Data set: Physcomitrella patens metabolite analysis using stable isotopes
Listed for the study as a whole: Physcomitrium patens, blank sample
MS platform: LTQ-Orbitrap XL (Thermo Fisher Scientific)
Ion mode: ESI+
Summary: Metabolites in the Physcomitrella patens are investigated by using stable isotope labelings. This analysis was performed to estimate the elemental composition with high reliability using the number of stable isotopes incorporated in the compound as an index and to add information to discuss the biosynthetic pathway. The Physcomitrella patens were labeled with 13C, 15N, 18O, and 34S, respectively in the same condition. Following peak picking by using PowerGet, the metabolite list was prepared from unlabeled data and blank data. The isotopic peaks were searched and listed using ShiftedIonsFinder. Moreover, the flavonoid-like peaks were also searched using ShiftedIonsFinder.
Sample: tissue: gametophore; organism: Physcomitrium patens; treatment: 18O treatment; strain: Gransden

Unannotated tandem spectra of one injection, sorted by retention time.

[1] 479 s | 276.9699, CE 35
204.8583  1.000
236.0737  0.089
147.9623  0.049
231.0314  0.036
259.0349  0.036
232.9188  0.031
221.2557  0.028
257.0603  0.027
202.9766  0.024
189.9802  0.022

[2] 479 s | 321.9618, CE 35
278.0490  1.000
303.9602  0.034
285.8338  0.024

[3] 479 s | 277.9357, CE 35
205.8932  1.000
232.0034  0.261
259.9659  0.105
188.0087  0.073
234.0446  0.025
236.9273  0.022
259.2260  0.021

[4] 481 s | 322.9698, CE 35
261.0474  1.000
304.9574  0.830
232.9951  0.445
276.9398  0.377
286.9322  0.326
278.9886  0.265
189.0444  0.046
277.9362  0.042
207.0080  0.038

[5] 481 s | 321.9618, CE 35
277.9911  1.000
260.0420  0.026
285.8875  0.024
303.9565  0.024

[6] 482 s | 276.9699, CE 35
204.9730  1.000
236.0016  0.091
148.0837  0.050
259.0025  0.040
190.0628  0.032
231.0316  0.031
235.2993  0.030
232.8419  0.022
202.9660  0.022

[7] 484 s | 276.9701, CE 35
204.9152  1.000
148.1337  0.092
236.0399  0.083
259.0403  0.051
190.0465  0.028
202.9925  0.027
221.1869  0.023
222.8241  0.022
232.8905  0.021
231.0945  0.021

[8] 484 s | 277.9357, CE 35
205.9674  1.000
232.0162  0.265
188.0467  0.102
260.0551  0.077
234.0214  0.032
237.0136  0.030
178.0608  0.023
147.9163  0.022
221.1744  0.022

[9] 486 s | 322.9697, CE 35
261.0133  1.000
304.9371  0.796
233.0588  0.396
276.9359  0.369
286.9089  0.292
279.1206  0.218
278.2009  0.049
206.9862  0.035
189.0835  0.035
249.0280  0.026

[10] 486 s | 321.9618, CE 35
278.0019  1.000
303.8380  0.024

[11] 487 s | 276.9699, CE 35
204.9958  1.000
148.1513  0.088
236.0122  0.069
258.8389  0.036
231.1041  0.029
190.0956  0.027
203.0625  0.024
221.0037  0.022

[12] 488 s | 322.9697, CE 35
260.9914  1.000
304.8972  0.893
232.9408  0.423
276.9225  0.412
286.8715  0.328
279.0347  0.266
278.1426  0.049
189.0538  0.040
207.0441  0.039

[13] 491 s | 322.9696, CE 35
261.0245  1.000
304.9006  0.790
276.9965  0.385
232.9184  0.380
286.9083  0.281
279.0059  0.232
278.1677  0.065
189.0793  0.031
206.9691  0.028

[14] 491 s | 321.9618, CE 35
278.0279  1.000
304.0268  0.020

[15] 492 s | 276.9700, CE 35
204.9168  1.000
148.1573  0.091
236.0475  0.064
258.9529  0.049
231.0387  0.040
233.0537  0.032
256.9487  0.032
221.1176  0.026
203.0996  0.021
248.8242  0.020

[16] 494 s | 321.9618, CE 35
277.9796  1.000

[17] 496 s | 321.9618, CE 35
278.0182  1.000

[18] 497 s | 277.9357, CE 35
206.0308  1.000
231.8853  0.405
259.8393  0.161
187.9552  0.146
234.1183  0.032
204.9983  0.027
148.1679  0.020

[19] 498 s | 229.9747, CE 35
183.9765  1.000
167.9645  0.483
113.9423  0.205
157.8222  0.200
211.9614  0.169
185.0042  0.103
140.0565  0.076
185.9820  0.076
158.9509  0.072
190.0045  0.051
211.0003  0.044
189.0608  0.044
169.0800  0.041
188.0316  0.034

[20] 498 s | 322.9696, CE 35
260.9982  1.000
304.9152  0.811
232.9811  0.396
276.9238  0.373
286.9769  0.317
279.0829  0.236
277.9876  0.053
207.0724  0.032
248.9787  0.029
188.9489  0.029

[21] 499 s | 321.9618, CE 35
277.9955  1.000

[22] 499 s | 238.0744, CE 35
220.0794  1.000
202.0830  0.228
222.9294  0.088
221.1765  0.026
180.0852  0.020
192.1045  0.020

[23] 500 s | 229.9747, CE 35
183.9693  1.000
168.0849  0.438
157.8475  0.204
114.0124  0.197
211.9595  0.117
185.0797  0.097
211.2491  0.069
158.9992  0.064
186.0273  0.063
140.1130  0.055
189.0359  0.052
189.9828  0.044
169.1472  0.038
187.9906  0.033

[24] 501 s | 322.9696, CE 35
261.0273  1.000
304.9588  0.804
232.9711  0.400
276.9944  0.361
287.0172  0.332
279.0457  0.211
278.1009  0.051
189.0091  0.031
206.9711  0.031

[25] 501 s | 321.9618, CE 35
278.0032  1.000
303.9903  0.022

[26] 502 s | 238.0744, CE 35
220.0645  1.000
202.0671  0.244
223.0641  0.079
221.0080  0.030
180.0762  0.026
222.0876  0.023
120.0687  0.023

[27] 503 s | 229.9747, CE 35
184.0056  1.000
168.0005  0.521
113.9493  0.209
157.8681  0.203
211.9281  0.149
158.9845  0.109
185.0135  0.108
211.1775  0.103
189.9460  0.102
185.9871  0.067
188.9934  0.064
140.1023  0.053
193.7769  0.051
188.0562  0.049

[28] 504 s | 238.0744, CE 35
220.0889  1.000
202.0764  0.227
223.0783  0.068
180.1007  0.023
222.1711  0.021
221.0499  0.021

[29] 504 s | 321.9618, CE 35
277.9953  1.000
304.0517  0.035
259.9994  0.025

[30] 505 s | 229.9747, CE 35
184.0040  1.000
168.0575  0.454
114.1286  0.193
157.9719  0.149
185.0424  0.104
159.0956  0.100
190.0345  0.086
186.0098  0.073
189.0681  0.059
213.1261  0.050
140.0370  0.048
187.9743  0.046
194.0085  0.033
169.1084  0.032

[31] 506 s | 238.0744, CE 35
220.0854  1.000
202.1148  0.237
223.0736  0.081
221.1098  0.026
180.0687  0.024
222.1573  0.024

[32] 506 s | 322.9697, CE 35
261.0669  1.000
304.9233  0.785
232.9758  0.410
276.9925  0.361
286.9818  0.348
279.1016  0.198
207.0546  0.047
282.0192  0.040
189.1082  0.035

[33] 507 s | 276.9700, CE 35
204.9281  1.000
148.0580  0.118
235.8353  0.106
258.9307  0.047
202.9288  0.032
221.1139  0.026
260.1791  0.024
231.2012  0.021

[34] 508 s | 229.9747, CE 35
184.0460  1.000
167.9922  0.446
114.0351  0.221
157.9462  0.179
159.0544  0.157
212.0362  0.154
211.2253  0.152
189.9118  0.135
185.9311  0.088
185.0116  0.087
189.0891  0.076
139.9361  0.063
193.9449  0.063
213.0559  0.062

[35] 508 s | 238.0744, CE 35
220.0920  1.000
202.1139  0.240
223.0341  0.093
221.0831  0.026
222.0805  0.025
180.0303  0.024

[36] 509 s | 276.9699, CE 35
204.9127  1.000
148.1507  0.135
236.0174  0.064
259.0901  0.050
130.0763  0.027
221.2691  0.022

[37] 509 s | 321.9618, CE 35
261.0400  1.000
304.9294  0.957
233.0184  0.452
276.9773  0.377
278.9561  0.349
286.9948  0.329
188.9265  0.051
282.1276  0.031
206.9041  0.024
249.0440  0.024
259.0650  0.023
215.0089  0.023
235.0163  0.020

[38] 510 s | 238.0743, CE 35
220.0163  1.000
202.0636  0.265
221.0473  0.247
222.9702  0.148
222.2402  0.046
203.1312  0.043
180.0956  0.027
120.0924  0.021
198.1096  0.020

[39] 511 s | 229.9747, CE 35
183.9863  1.000
168.0317  0.437
114.0528  0.197
211.9200  0.167
158.1031  0.159
186.0180  0.084
193.9762  0.064
140.0870  0.047
189.0951  0.044
201.7749  0.032
142.1302  0.027

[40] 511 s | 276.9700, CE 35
204.9701  1.000
148.1324  0.173
235.8983  0.099
258.8185  0.038
130.0781  0.037
221.0800  0.024
202.9940  0.024
260.0636  0.023
190.1005  0.022

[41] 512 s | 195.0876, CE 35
139.1846  1.000
154.9562  0.738
138.1510  0.314
178.0856  0.212
179.1765  0.050
152.0955  0.035
167.9419  0.033
100.1390  0.030
172.9778  0.026

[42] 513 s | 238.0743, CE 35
220.0862  1.000
202.0921  0.318
221.0862  0.306
222.9620  0.224
203.1118  0.050
222.1325  0.049
120.0475  0.028
180.1368  0.027
196.0438  0.027
223.9790  0.020

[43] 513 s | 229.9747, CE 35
184.0094  1.000
168.0364  0.471
157.9474  0.197
211.8464  0.197
114.0594  0.189
194.0294  0.070
186.1532  0.069
189.0238  0.057
139.9816  0.054

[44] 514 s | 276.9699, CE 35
204.9434  1.000
148.0678  0.199
235.9767  0.076
259.1124  0.039
130.1127  0.034
190.1069  0.029
202.9327  0.021

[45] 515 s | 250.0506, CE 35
208.9213  1.000
227.0043  0.214
234.9215  0.151
234.1345  0.082
232.1198  0.068
193.0613  0.025
233.0670  0.020

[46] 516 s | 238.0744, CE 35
220.0462  1.000
221.0458  0.345
202.0501  0.291
222.9544  0.250
219.1028  0.086
195.9753  0.050
203.0787  0.046
197.9999  0.030
120.0316  0.026
180.1420  0.026
191.0093  0.026
193.1043  0.025
196.9892  0.023
176.0962  0.022

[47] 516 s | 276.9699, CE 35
204.9926  1.000
148.1677  0.215
236.0171  0.084
130.0763  0.042
258.9846  0.041
189.9986  0.026
202.9516  0.025
235.2919  0.021

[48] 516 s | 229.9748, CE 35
184.0013  1.000
167.9697  0.474
157.8872  0.205
211.9128  0.201
114.0241  0.173
194.0567  0.114
186.0382  0.109
189.0176  0.069
140.0555  0.069
142.1017  0.056
201.8466  0.032

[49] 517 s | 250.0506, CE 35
209.0504  1.000
226.9826  0.231
234.9827  0.167
234.1674  0.110
231.9742  0.076
205.1082  0.021

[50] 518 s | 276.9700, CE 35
204.8554  1.000
205.9243  0.224
148.0895  0.101
235.8968  0.093
229.9375  0.091
235.0070  0.061
259.0453  0.044
189.9942  0.036
260.0031  0.035
231.0362  0.035
257.9970  0.030
171.1501  0.026
130.1484  0.025
231.9534  0.023

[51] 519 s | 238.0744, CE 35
220.0243  1.000
202.0610  0.227
223.0384  0.169
222.2374  0.055
221.1112  0.041
180.0787  0.027

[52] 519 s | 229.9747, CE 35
184.0109  1.000
168.0716  0.455
157.9039  0.191
211.9638  0.179
113.9825  0.155
194.0339  0.151
185.9095  0.103
188.8895  0.079
139.9993  0.061
142.1324  0.050
201.7808  0.036
207.0683  0.023

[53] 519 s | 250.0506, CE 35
208.9472  1.000
227.0369  0.218
235.0735  0.158
234.1295  0.095
231.9778  0.074
204.1635  0.026
211.1091  0.022
193.1273  0.021

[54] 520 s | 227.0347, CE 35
209.0169  1.000
154.9944  0.476
186.1016  0.313
211.1544  0.083
203.8640  0.060
209.9347  0.046
181.0547  0.042
183.0549  0.035
184.2040  0.032
185.0220  0.023
171.1706  0.023
95.0742  0.021

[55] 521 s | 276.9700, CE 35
204.9037  1.000
206.0114  0.210
148.1065  0.122
235.9395  0.108
229.9817  0.073
234.9753  0.069
259.1069  0.039
260.1005  0.034
231.0044  0.027
190.0425  0.026
171.1098  0.025
202.8816  0.022
129.9699  0.021

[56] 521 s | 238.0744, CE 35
220.0842  1.000
202.1115  0.243
222.9879  0.226
222.2507  0.064
221.0053  0.043
196.9193  0.023
120.0485  0.020

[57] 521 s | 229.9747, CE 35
183.9824  1.000
168.1110  0.424
114.0647  0.202
157.8839  0.188
194.0573  0.181
211.8904  0.171
185.9630  0.090
140.0212  0.067
142.0810  0.065
189.0992  0.049
213.1425  0.031
201.9765  0.030

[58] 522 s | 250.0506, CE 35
209.0420  1.000
226.9087  0.265
234.9478  0.163
234.2327  0.129
231.9741  0.072

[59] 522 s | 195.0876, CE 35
139.1392  1.000
155.0177  0.775
138.0723  0.286
178.0550  0.213
152.1856  0.048
168.0691  0.042
179.1030  0.036
172.9992  0.034
111.0831  0.025
114.0833  0.024
134.1522  0.021

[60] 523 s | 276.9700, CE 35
204.8997  1.000
206.0686  0.159
148.0650  0.133
235.9977  0.081
235.1065  0.073
230.0095  0.059
259.0715  0.044
202.9216  0.034
258.1009  0.032
130.1579  0.030
190.0774  0.029
231.0444  0.025
260.1094  0.023
